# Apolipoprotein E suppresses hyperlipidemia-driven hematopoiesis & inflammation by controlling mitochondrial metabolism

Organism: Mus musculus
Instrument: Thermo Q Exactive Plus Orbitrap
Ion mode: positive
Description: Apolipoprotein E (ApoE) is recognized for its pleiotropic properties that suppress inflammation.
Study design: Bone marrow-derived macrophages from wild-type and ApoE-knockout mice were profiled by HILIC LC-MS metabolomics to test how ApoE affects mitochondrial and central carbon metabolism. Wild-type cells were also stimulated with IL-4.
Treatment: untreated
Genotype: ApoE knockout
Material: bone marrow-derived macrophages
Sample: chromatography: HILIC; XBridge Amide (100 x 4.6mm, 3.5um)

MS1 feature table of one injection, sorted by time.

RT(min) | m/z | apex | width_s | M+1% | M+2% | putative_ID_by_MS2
0.09 | 74.0964 | 2.9e7 | 9 | 0 | - |
0.12 | 141.1386 | 1.9e6 | 12 | 8 | - |
0.12 | 167.1543 | 1.6e6 | 14 | 10 | - |
0.12 | 139.1230 | 1.5e6 | 15 | 7 | - |
0.42 | 64.0160 | 1.9e6 | 10 | - | - |
0.47 | 81.0448 | 5.4e6 | 9 | - | - |
0.47 | 105.0424 | 2.3e6 | 18 | - | - |
0.56 | 79.9898 | 3.4e6 | 9 | - | - |
0.68 | 81.0448 | 5.7e6 | 30 | - | - |
0.68 | 90.0549 | 1.0e6 | 7 | - | - |
0.71 | 79.9898 | 3.2e6 | 12 | - | - |
0.74 | 105.0423 | 2.6e6 | 17 | - | - |
0.74 | 136.9402 | 1.3e6 | 28 | - | - |
0.85 | 90.0550 | 9.9e5 | 12 | - | - |
0.91 | 105.0423 | 2.7e6 | 9 | - | - |
0.97 | 83.0603 | 1.3e7 | 7 | - | - |
1.11 | 83.0603 | 1.5e7 | 17 | - | - |
1.11 | 105.0423 | 2.7e6 | 19 | - | - |
1.14 | 64.0160 | 2.1e6 | 14 | - | - |
1.29 | 83.0604 | 1.4e7 | 10 | - | - |
1.35 | 81.0448 | 5.6e6 | 14 | - | - |
1.35 | 79.9898 | 3.6e6 | 7 | 2 | - |
1.35 | 105.0424 | 2.7e6 | 12 | - | - |
1.35 | 64.0160 | 2.3e6 | 23 | - | - |
1.49 | 83.0603 | 1.4e7 | 5 | - | - |
1.52 | 79.9898 | 3.4e6 | 9 | - | - |
1.64 | 83.0604 | 1.5e7 | 19 | - | - |
1.67 | 81.0448 | 5.3e6 | 7 | - | - |
1.67 | 132.1019 | 2.1e6 | 114 | - | - |
1.90 | 83.0604 | 1.4e7 | 17 | 0 | - |
1.96 | 79.9898 | 3.8e6 | 7 | - | - |
1.96 | 105.0424 | 2.8e6 | 28 | - | - |
1.96 | 64.0160 | 2.4e6 | 37 | - | - |
1.99 | 83.0604 | 1.5e7 | 9 | - | - |
2.04 | 81.0448 | 5.8e6 | 54 | - | - |
2.22 | 83.0604 | 1.4e7 | 19 | - | - |
2.42 | 79.9898 | 3.7e6 | 7 | - | - |
2.42 | 105.0424 | 3.0e6 | 35 | - | - |
2.42 | 136.9402 | 1.4e6 | 114 | - | - |
2.42 | 222.0549 | 1.3e6 | 166 | 7 | - |
2.54 | 95.0604 | 1.5e6 | 9 | - | - |
2.66 | 79.9898 | 3.6e6 | 14 | - | - |
2.72 | 90.0550 | 1.1e6 | 114 | - | - |
2.86 | 721.5059 | 1.3e6 | 8 | 45 | 11 |
2.92 | 654.3314 | 2.7e7 | 8 | 38 | 7 |
2.92 | 886.3987 | 1.1e7 | 8 | 60 | 17 |
2.92 | 536.1659 | 7.3e6 | 7 | 48 | 30 |
2.92 | 886.5570 | 6.4e6 | 8 | 53 | - |
2.92 | 884.5423 | 5.4e6 | 8 | 54 | - |
2.92 | 860.5420 | 4.4e6 | 8 | 52 | - |
2.92 | 888.5720 | 3.6e6 | 8 | 50 | - |
2.92 | 680.4790 | 3.5e6 | 8 | 51 | 11 |
2.92 | 869.3708 | 2.8e6 | 8 | 62 | 16 |
2.92 | 628.1941 | 2.3e6 | 8 | 58 | 38 |
2.92 | 695.3573 | 2.2e6 | 10 | 36 | 8 |
2.92 | 864.5711 | 1.5e6 | 8 | 46 | 25 |
2.92 | 637.3036 | 1.5e6 | 8 | 33 | 8 |
2.92 | 610.1835 | 1.3e6 | 7 | 51 | 38 |
2.92 | 702.2124 | 1.3e6 | 8 | 62 | 46 |
2.92 | 675.2599 | 1.3e6 | 8 | 32 | 11 |
2.92 | 72.7024 | 1.1e6 | 7 | - | - |
2.94 | 862.5563 | 3.3e6 | 8 | 49 | - |
2.94 | 391.2843 | 2.9e6 | 7 | 23 | - |
2.94 | 838.5572 | 2.4e6 | 8 | 50 | - |
2.94 | 554.1757 | 2.3e6 | 8 | 42 | 32 |
2.94 | 840.5719 | 1.4e6 | 10 | 43 | - |
2.94 | 836.5418 | 1.2e6 | 8 | 51 | - |
2.97 | 422.2901 | 1.8e6 | 8 | 24 | 83 |
2.97 | 402.3213 | 1.2e6 | 8 | 28 | - |
3.03 | 338.3418 | 1.5e7 | 7 | 23 | 3 |
3.03 | 228.1960 | 9.2e6 | 7 | 12 | - | C13H26NO2+
3.03 | 226.1803 | 7.9e6 | 7 | 14 | - |
3.03 | 244.1909 | 5.9e6 | 8 | 14 | - |
3.03 | 399.2507 | 5.6e6 | 8 | 20 | - |
3.03 | 675.6747 | 5.1e6 | 7 | 46 | 16 |
3.03 | 360.1806 | 5.1e6 | 8 | 20 | - |
3.03 | 343.1540 | 3.2e6 | 7 | 22 | - |
3.03 | 163.0754 | 2.3e6 | 7 | - | - |
3.03 | 209.1537 | 2.2e6 | 7 | 12 | - |
3.03 | 381.1100 | 1.9e6 | 8 | 22 | - |
3.03 | 723.6599 | 1.5e6 | 7 | 42 | - |
3.03 | 314.2691 | 1.4e6 | 8 | 18 | - |
3.03 | 365.1358 | 1.3e6 | 8 | 24 | - |
3.03 | 502.3168 | 1.3e6 | 7 | - | - |
3.03 | 386.3266 | 1.2e6 | 8 | 25 | - |
3.03 | 209.1775 | 1.2e6 | 7 | - | - |
3.03 | 444.3796 | 1.2e6 | 7 | 27 | - |
3.03 | 173.1326 | 9.8e5 | 7 | - | - |
3.05 | 398.2412 | 5.1e6 | 13 | - | - |
3.05 | 434.3124 | 4.4e6 | 13 | 22 | - |
3.05 | 286.2378 | 3.8e6 | 8 | 15 | - |
3.05 | 269.2113 | 2.4e6 | 8 | 17 | - |
3.05 | 332.1493 | 1.7e6 | 8 | 19 | - |
3.05 | 337.1047 | 1.4e6 | 8 | - | - |
3.05 | 300.2534 | 1.3e6 | 10 | 22 | - |
3.05 | 353.0786 | 9.7e5 | 8 | - | - |
3.05 | 354.3366 | 9.7e5 | 8 | - | - |
3.08 | 393.2859 | 1.0e8 | 10 | 23 | 3 |
3.08 | 376.2592 | 1.2e7 | 10 | 22 | 3 |
3.08 | 272.2222 | 3.3e6 | 8 | 16 | - |
3.08 | 350.3265 | 1.6e6 | 8 | 22 | 90 |
3.11 | 414.2152 | 1.2e7 | 12 | 20 | 9 |
3.11 | 768.5363 | 8.2e6 | 10 | 44 | 14 |
3.11 | 255.1956 | 2.5e6 | 8 | 14 | - |
3.11 | 789.4658 | 2.2e6 | 12 | 49 | 18 |
3.11 | 258.2066 | 2.0e6 | 10 | - | - |
3.11 | 773.4917 | 1.9e6 | 12 | 44 | 13 |
3.11 | 336.3108 | 1.6e6 | 8 | 19 | - |
3.11 | 241.1799 | 1.6e6 | 8 | - | - |
3.11 | 438.3787 | 1.6e6 | 8 | 25 | - |
3.11 | 394.3523 | 1.1e6 | 8 | - | - |
3.11 | 380.3369 | 1.1e6 | 7 | - | - |
3.11 | 322.2951 | 1.1e6 | 8 | - | - |
3.11 | 496.4210 | 1.1e6 | 7 | 31 | - |
3.11 | 459.3081 | 1.1e6 | 7 | - | - |
3.14 | 83.0604 | 1.5e7 | 17 | - | - |
3.14 | 307.2479 | 3.8e6 | 8 | 13 | - |
3.14 | 345.2037 | 3.0e6 | 8 | 15 | - |
3.14 | 473.2645 | 2.9e6 | 10 | 30 | - |
3.14 | 329.2298 | 2.4e6 | 8 | - | - |
3.14 | 308.2795 | 2.1e6 | 8 | - | - |
3.14 | 482.4052 | 1.6e6 | 8 | 29 | - |
3.14 | 468.3894 | 1.6e6 | 8 | - | - |
3.14 | 300.2170 | 1.3e6 | 10 | - | - |
3.14 | 526.4312 | 1.3e6 | 8 | 34 | - |
3.14 | 424.3632 | 1.3e6 | 8 | - | - |
3.14 | 533.3453 | 1.2e6 | 10 | 27 | - |
3.14 | 547.3611 | 1.2e6 | 8 | 32 | - |
3.14 | 320.2795 | 1.2e6 | 10 | - | - |
3.14 | 489.3188 | 1.2e6 | 8 | 27 | - |
3.14 | 503.3347 | 1.1e6 | 8 | 30 | - |
3.16 | 432.2379 | 1.1e7 | 8 | 27 | 5 |
3.16 | 324.2744 | 9.4e6 | 8 | 16 | - |
3.16 | 453.1673 | 3.5e6 | 8 | 25 | - |
3.16 | 302.2326 | 2.1e6 | 10 | 17 | - |
3.16 | 415.2114 | 2.0e6 | 7 | - | - |
3.16 | 332.2795 | 1.7e6 | 10 | 20 | - |
3.16 | 512.4157 | 1.4e6 | 8 | 29 | - |
3.16 | 285.2061 | 1.3e6 | 10 | - | - |
3.16 | 570.4572 | 1.0e6 | 10 | 30 | - |
3.16 | 198.1853 | 1.0e6 | 8 | - | - |
3.16 | 591.3866 | 1.0e6 | 8 | 31 | - |
3.19 | 294.2275 | 2.9e6 | 8 | - | - |
3.19 | 249.2062 | 2.0e6 | 8 | 13 | - |
3.19 | 266.2328 | 1.5e6 | 8 | - | - |
3.19 | 306.2639 | 1.4e6 | 10 | - | - |
3.19 | 556.4414 | 1.1e6 | 8 | 37 | - |
3.19 | 242.2115 | 1.1e6 | 10 | - | - |
3.19 | 600.4679 | 1.1e6 | 8 | 32 | - |
3.19 | 621.3964 | 1.1e6 | 8 | 31 | - |
3.19 | 577.3709 | 1.1e6 | 8 | 38 | - |
3.19 | 315.1570 | 1.1e6 | 8 | - | - |
3.19 | 614.4825 | 9.9e5 | 8 | - | - |
3.19 | 635.4120 | 9.8e5 | 8 | 32 | - |
3.22 | 404.2075 | 4.7e7 | 7 | 27 | 4 | C22H30NO6+
3.22 | 387.1927 | 2.0e7 | 8 | 21 | 2 |
3.22 | 404.2181 | 1.8e7 | 8 | 33 | 10 |
3.22 | 425.1360 | 1.6e7 | 8 | 25 | 6 |
3.22 | 387.1807 | 1.3e7 | 7 | 23 | - |
3.22 | 445.2332 | 8.1e6 | 8 | 26 | 4 |
3.22 | 425.1486 | 4.5e6 | 8 | 18 | 8 |
3.22 | 445.2462 | 3.2e6 | 8 | 23 | 10 |
3.22 | 409.1618 | 3.0e6 | 10 | 27 | - |
3.22 | 288.2170 | 2.8e6 | 10 | 14 | - |
3.22 | 409.1749 | 2.7e6 | 8 | 20 | - |
3.22 | 258.1702 | 2.6e6 | 8 | 14 | - |
3.22 | 324.2016 | 1.8e6 | 8 | - | - |
3.22 | 271.1905 | 1.6e6 | 10 | 15 | - |
3.22 | 283.1669 | 1.4e6 | 8 | - | - |
3.22 | 368.2641 | 1.3e6 | 8 | - | - |
3.22 | 241.1435 | 1.2e6 | 10 | - | - |
3.25 | 310.2224 | 1.6e7 | 8 | 14 | 1 |
3.25 | 293.1959 | 8.2e6 | 8 | 12 | - |
3.25 | 331.1516 | 5.9e6 | 8 | 13 | - |
3.25 | 315.1777 | 4.2e6 | 8 | 13 | 5 |
3.25 | 228.1959 | 3.5e6 | 10 | - | - |
3.25 | 244.1545 | 1.4e6 | 10 | 15 | - |
3.27 | 83.0604 | 1.5e7 | 10 | - | - |
3.30 | 501.2893 | 5.5e6 | 8 | 28 | - |
3.30 | 235.1541 | 1.1e6 | 8 | - | - |
3.30 | 252.1807 | 1.0e6 | 8 | - | - |
3.33 | 316.2117 | 3.3e6 | 10 | 16 | - |
3.33 | 214.1802 | 2.2e6 | 8 | 10 | - |
3.36 | 254.1600 | 5.2e6 | 7 | 8 | - |
3.36 | 275.0893 | 2.1e6 | 7 | - | - |
3.36 | 420.2015 | 1.2e6 | 10 | 23 | - |
3.42 | 224.1857 | 4.0e6 | 9 | 9 | - |
3.42 | 207.1592 | 3.7e6 | 9 | 9 | - |
3.42 | 266.1963 | 2.8e6 | 9 | 9 | - |
3.42 | 271.1518 | 2.8e6 | 9 | 10 | - |
3.42 | 249.1697 | 2.5e6 | 9 | 11 | - |
3.42 | 287.1255 | 2.2e6 | 9 | 13 | - |
3.42 | 245.1152 | 1.5e6 | 9 | - | - |
3.45 | 240.1805 | 9.9e7 | 9 | 11 | 1 |
3.45 | 261.1099 | 2.1e7 | 9 | 10 | 6 |
3.45 | 331.2089 | 8.4e6 | 7 | 14 | - |
3.45 | 326.2534 | 6.8e6 | 9 | 14 | - |
3.45 | 245.1359 | 6.5e6 | 9 | 10 | - |
3.45 | 309.2270 | 5.6e6 | 7 | 13 | - |
3.45 | 347.1827 | 5.2e6 | 7 | 15 | 6 |
3.45 | 64.0160 | 3.3e6 | 69 | - | - |
3.45 | 485.3581 | 1.6e6 | 10 | 29 | - |
3.47 | 81.0448 | 5.9e6 | 66 | - | - |
3.47 | 223.1540 | 5.8e6 | 9 | 10 | - |
3.47 | 105.0424 | 2.4e6 | 47 | 5 | - |
3.47 | 284.2066 | 1.9e6 | 7 | - | - |
3.47 | 95.0604 | 1.7e6 | 72 | - | - |
3.47 | 282.1910 | 1.6e6 | 10 | - | - |
3.47 | 521.3349 | 1.4e6 | 9 | 36 | 27 |
3.47 | 243.1829 | 1.3e6 | 9 | 31 | - |
3.47 | 287.1464 | 1.1e6 | 10 | - | - |
3.47 | 247.1540 | 1.1e6 | 10 | - | - |
3.47 | 303.1202 | 1.1e6 | 10 | - | - |
3.50 | 83.0604 | 1.8e7 | 22 | - | - |
3.50 | 132.1020 | 2.2e6 | 60 | - | - |
3.53 | 251.1852 | 1.5e8 | 8 | 14 | 1 |
3.53 | 273.1672 | 7.7e7 | 8 | 13 | 1 |
3.53 | 289.1410 | 4.3e7 | 8 | 14 | 7 |
3.53 | 268.2119 | 2.0e7 | 8 | 12 | 1 |
3.59 | 854.5670 | 2.0e6 | 8 | 64 | - |
3.61 | 794.6041 | 4.9e7 | 8 | 50 | 29 | PC O-38:5, C46H84NO7P [M+H]+
3.61 | 792.5887 | 8.9e6 | 8 | 54 | - |
3.61 | 820.6196 | 6.2e6 | 7 | 51 | - |
3.61 | 832.5863 | 5.3e6 | 8 | 50 | - |
3.61 | 818.6042 | 4.9e6 | 8 | 55 | - |
3.61 | 822.6350 | 4.8e6 | 7 | 50 | - |
3.61 | 830.5688 | 3.7e6 | 8 | 47 | - |
3.61 | 858.5987 | 3.6e6 | 8 | 49 | - |
3.61 | 856.5833 | 3.4e6 | 8 | 49 | - |
3.61 | 88.2887 | 2.0e6 | 7 | - | - |
3.61 | 790.5725 | 1.7e6 | 8 | 58 | - |
3.61 | 816.5875 | 1.1e6 | 7 | 48 | - |
3.64 | 810.5985 | 4.6e7 | 8 | 49 | 18 | PC 38:4, C46H84NO8P [M+H]+
3.64 | 768.5881 | 4.5e7 | 8 | 49 | 14 | PC O-36:4, C44H82NO7P [M+H]+
3.64 | 808.5834 | 4.4e7 | 8 | 52 | - |
3.64 | 766.5730 | 1.4e7 | 7 | 48 | - |
3.64 | 836.6134 | 1.0e7 | 8 | 49 | - |
3.64 | 834.5998 | 1.0e7 | 8 | 55 | - |
3.64 | 838.6284 | 4.7e6 | 8 | 48 | 15 |
3.64 | 780.5880 | 2.9e6 | 8 | 49 | - |
3.64 | 782.5999 | 1.7e6 | 8 | 40 | - |
3.64 | 90.0658 | 1.7e6 | 7 | - | - |
3.64 | 240.1442 | 1.3e6 | 8 | - | - |
3.64 | 822.5980 | 1.2e6 | 8 | 48 | - |
3.64 | 372.3470 | 1.1e6 | 8 | 25 | - |
3.64 | 846.5388 | 1.1e6 | 8 | 40 | - |
3.64 | 85.3972 | 1.0e6 | 8 | - | - |
3.67 | 782.5676 | 5.9e7 | 8 | 49 | 27 |
3.67 | 806.5689 | 1.2e7 | 8 | 51 | - |
3.67 | 237.1696 | 3.7e6 | 10 | 14 | - |
3.67 | 754.5706 | 2.3e6 | 8 | 42 | - |
3.67 | 796.5814 | 2.1e6 | 8 | 49 | - |
3.67 | 778.5719 | 1.6e6 | 10 | 47 | - |
3.67 | 86.9503 | 1.6e6 | 8 | - | - |
3.67 | 776.5564 | 1.4e6 | 8 | 42 | - |
3.67 | 275.1256 | 1.3e6 | 7 | 15 | - |
3.67 | 804.5525 | 1.2e6 | 8 | 53 | - |
3.67 | 87.0628 | 1.2e6 | 8 | - | - |
3.67 | 259.1516 | 1.1e6 | 10 | - | - |
3.67 | 820.5237 | 1.1e6 | 8 | 55 | - |
3.67 | 772.6192 | 1.1e6 | 10 | 61 | - |
3.70 | 786.5988 | 2.1e7 | 8 | 46 | - |
3.70 | 193.1434 | 9.8e6 | 8 | 8 | - |
3.70 | 780.5519 | 7.0e6 | 10 | 47 | - |
3.70 | 215.1253 | 5.8e6 | 7 | 10 | - |
3.70 | 210.1699 | 5.3e6 | 8 | 10 | - |
3.70 | 231.0993 | 5.1e6 | 8 | 9 | - |
3.70 | 752.5567 | 4.9e6 | 8 | 41 | - |
3.70 | 740.5579 | 3.3e6 | 8 | 43 | 14 |
3.70 | 794.5682 | 1.8e6 | 10 | 54 | - |
3.72 | 83.0604 | 1.2e7 | 7 | - | - |
3.72 | 724.5266 | 1.1e7 | 8 | 41 | 13 |
3.72 | 750.5413 | 5.7e6 | 8 | 46 | - |
3.72 | 746.6042 | 4.7e6 | 10 | 42 | 10 |
3.72 | 754.5351 | 2.2e6 | 8 | 47 | - |
3.72 | 744.5889 | 2.1e6 | 8 | 43 | - |
3.72 | 748.5260 | 2.0e6 | 8 | 62 | - |
3.72 | 774.5984 | 1.8e6 | 8 | 42 | - |
3.72 | 772.5824 | 1.7e6 | 8 | 51 | - |
3.72 | 792.5511 | 1.4e6 | 8 | 51 | - |
3.75 | 760.5830 | 5.4e7 | 8 | 47 | 13 | PC 34:1, C42H82NO8P [M+H]+
3.75 | 732.5529 | 2.3e7 | 8 | 45 | - |
3.75 | 758.5676 | 1.7e7 | 8 | 45 | - |
3.75 | 746.5678 | 4.5e6 | 8 | 44 | 19 |
3.75 | 768.5511 | 4.3e6 | 8 | 49 | 24 |
3.75 | 730.5375 | 2.8e6 | 8 | 41 | - |
3.75 | 756.5515 | 2.4e6 | 8 | 42 | - |
3.75 | 718.5730 | 2.4e6 | 8 | 47 | 25 |
3.75 | 198.0526 | 2.3e6 | 7 | - | - |
3.75 | 712.5266 | 1.7e6 | 7 | 48 | 13 |
3.75 | 239.0791 | 1.3e6 | 7 | - | - |
3.75 | 744.5523 | 1.2e6 | 8 | 40 | - |
3.75 | 798.5377 | 1.2e6 | 8 | 54 | - |
3.75 | 766.5352 | 1.1e6 | 7 | 54 | - |
3.75 | 242.1750 | 1.0e6 | 10 | 16 | - |
3.75 | 84.6200 | 9.9e5 | 8 | - | - |
3.78 | 734.5677 | 1.3e7 | 8 | 46 | 11 |
3.78 | 384.2531 | 5.0e6 | 7 | 24 | - |
3.78 | 466.1753 | 3.5e6 | 8 | 20 | - |
3.78 | 720.5518 | 1.7e6 | 7 | 50 | - |
3.78 | 718.5367 | 1.1e6 | 7 | 50 | - |
3.81 | 226.1649 | 1.7e7 | 7 | 10 | - |
3.81 | 209.1384 | 1.5e7 | 7 | - | - |
3.81 | 706.5371 | 5.1e6 | 5 | 43 | - |
3.81 | 350.2688 | 4.7e6 | 7 | - | - |
3.81 | 231.1203 | 4.2e6 | 5 | - | - |
3.81 | 219.1743 | 4.0e6 | 7 | - | - |
3.81 | 79.9897 | 2.7e6 | 5 | - | - |
3.81 | 704.5214 | 1.6e6 | 7 | 35 | - |
3.81 | 842.6239 | 1.5e6 | 5 | 59 | - |
3.81 | 181.0286 | 1.1e6 | 8 | - | - |
3.83 | 302.2325 | 5.2e6 | 7 | - | - |
3.83 | 223.1540 | 3.4e6 | 5 | - | - |
3.83 | 478.3216 | 1.8e6 | 7 | - | - |
3.89 | 649.7107 | 1.2e6 | 7 | - | - |
3.89 | 670.9785 | 1.1e6 | 8 | - | - |
3.89 | 685.7644 | 1.1e6 | 7 | - | - |
3.89 | 685.6531 | 1.1e6 | 7 | - | - |
3.89 | 680.7610 | 1.0e6 | 8 | - | - |
3.92 | 496.3399 | 5.4e6 | 7 | 25 | - | LPC 16:0, C24H50NO7P [M+H]+
3.92 | 524.3714 | 3.2e6 | 7 | 28 | - | LPC 18:0, C26H54NO7P [M+H]+
3.92 | 335.1059 | 1.9e6 | 7 | - | - | Penicillin G, C16H18N2O4S [M+H]+
3.92 | 367.1320 | 1.5e6 | 7 | - | - |
3.94 | 309.1267 | 1.2e6 | 8 | - | - |
4.00 | 83.0604 | 7.0e6 | 10 | - | - |
4.17 | 217.1044 | 1.2e7 | 24 | 9 | 1 |
4.17 | 233.0783 | 3.8e6 | 26 | 8 | 7 |
4.20 | 83.0603 | 1.4e7 | 12 | - | - |
4.20 | 130.1589 | 2.5e6 | 24 | 8 | - |
4.23 | 212.1490 | 1.5e7 | 27 | - | - |
4.23 | 81.0447 | 4.5e6 | 20 | - | - |
4.23 | 256.1752 | 3.0e6 | 26 | 8 | - |
4.23 | 64.0159 | 2.4e6 | 51 | - | - |
4.23 | 192.1593 | 2.3e6 | 24 | 9 | - |
4.23 | 239.1486 | 2.2e6 | 26 | 10 | - |
4.23 | 300.2012 | 1.9e6 | 24 | 12 | - |
4.23 | 344.2272 | 1.2e6 | 24 | 13 | - |
4.23 | 225.0292 | 1.0e6 | 36 | 8 | - |
4.26 | 123.0552 | 8.1e6 | 8 | - | - |
4.26 | 173.0783 | 3.9e6 | 8 | - | - |
4.34 | 195.1225 | 4.7e7 | 29 | 9 | 1 |
4.34 | 83.0603 | 1.5e7 | 12 | 5 | - |
4.34 | 81.0446 | 4.9e6 | 5 | - | - |
4.34 | 189.0522 | 2.2e6 | 31 | 6 | - |
4.34 | 132.1019 | 2.2e6 | 115 | 6 | - |
4.34 | 213.1523 | 1.2e6 | 27 | 11 | - |
4.34 | 90.0549 | 1.2e6 | 118 | - | - |
4.34 | 258.1981 | 1.0e6 | 36 | 14 | - |
4.37 | 101.0708 | 2.0e6 | 19 | 4 | - |
4.37 | 139.9146 | 1.1e6 | 51 | - | - |
4.40 | 83.0603 | 1.5e7 | 10 | 5 | - |
4.40 | 123.0552 | 9.8e6 | 21 | 7 | - |
4.40 | 168.1229 | 6.5e6 | 22 | 6 | - |
4.40 | 173.0783 | 4.8e6 | 15 | 6 | - |
4.40 | 122.0811 | 2.0e6 | 46 | 4 | - |
4.43 | 151.0963 | 1.0e7 | 29 | 7 | - |
4.46 | 83.0603 | 1.4e7 | 9 | 5 | - |
4.48 | 144.9820 | 1.3e6 | 43 | - | - |
4.60 | 168.1229 | 4.2e6 | 14 | - | - |
4.60 | 173.0784 | 3.1e6 | 26 | - | - |
4.63 | 83.0603 | 1.5e7 | 7 | - | - |
4.63 | 81.0447 | 5.2e6 | 14 | 5 | - |
4.77 | 79.9897 | 2.3e6 | 50 | - | - |
4.80 | 95.0603 | 1.5e6 | 57 | - | - |
4.83 | 83.0603 | 1.5e7 | 16 | - | - |
4.86 | 81.0447 | 5.3e6 | 33 | - | - |
4.97 | 64.0159 | 2.6e6 | 14 | - | - |
5.00 | 123.0552 | 1.1e6 | 19 | - | - |
5.20 | 79.9897 | 3.7e6 | 26 | 2 | 9 |
5.23 | 170.0810 | 1.4e7 | 17 | 9 | - |
5.26 | 79.9897 | 3.6e6 | 17 | 2 | 9 |
5.35 | 64.0160 | 3.1e6 | 12 | - | - |
5.38 | 208.1542 | 1.2e7 | 36 | 10 | 1 | C9H22NO4+
5.38 | 81.0447 | 5.2e6 | 39 | - | - |
5.38 | 239.1753 | 2.8e6 | 48 | - | - |
5.38 | 95.0604 | 1.5e6 | 38 | - | - |
5.46 | 171.1491 | 1.6e6 | 7 | - | - |
5.55 | 83.0604 | 1.3e7 | 9 | - | - |
5.58 | 120.9662 | 1.0e6 | 57 | - | - |
5.60 | 105.0423 | 3.2e6 | 71 | 5 | - |
5.66 | 64.0160 | 3.9e6 | 36 | 2 | - |
5.69 | 171.1490 | 3.4e7 | 14 | 9 | - | C9H19N2O+
5.69 | 202.1801 | 2.0e7 | 14 | 12 | - | 4-Hydroxy-1-(2-hydroxyethyl)-2,2,6,6-tetramethylpiperidine, C11H23NO2 [M+H]+
5.69 | 181.0283 | 2.6e6 | 69 | 6 | - |
5.69 | 165.0509 | 1.3e6 | 70 | - | - |
5.78 | 167.0928 | 1.8e6 | 19 | 8 | - | C7H11N4O+
5.89 | 83.0604 | 1.1e7 | 5 | - | - |
5.89 | 105.0423 | 2.6e6 | 10 | - | - |
5.89 | 79.9897 | 2.4e6 | 10 | - | - |
6.29 | 83.0603 | 7.5e6 | 10 | - | - |
6.43 | 83.0603 | 7.9e6 | 10 | - | - |
6.46 | 114.0660 | 2.5e6 | 5 | - | - |
6.52 | 172.1190 | 1.6e6 | 10 | - | - |
6.55 | 64.0159 | 3.6e6 | 43 | - | - |
6.55 | 181.0282 | 3.0e6 | 43 | 6 | - |
6.55 | 105.0422 | 2.6e6 | 29 | 4 | - |
6.55 | 136.0480 | 1.5e6 | 14 | - | - |
6.55 | 165.0507 | 1.4e6 | 43 | 10 | - |
6.55 | 152.0219 | 1.2e6 | 12 | - | - |
6.57 | 227.1247 | 2.3e6 | 12 | 9 | - |
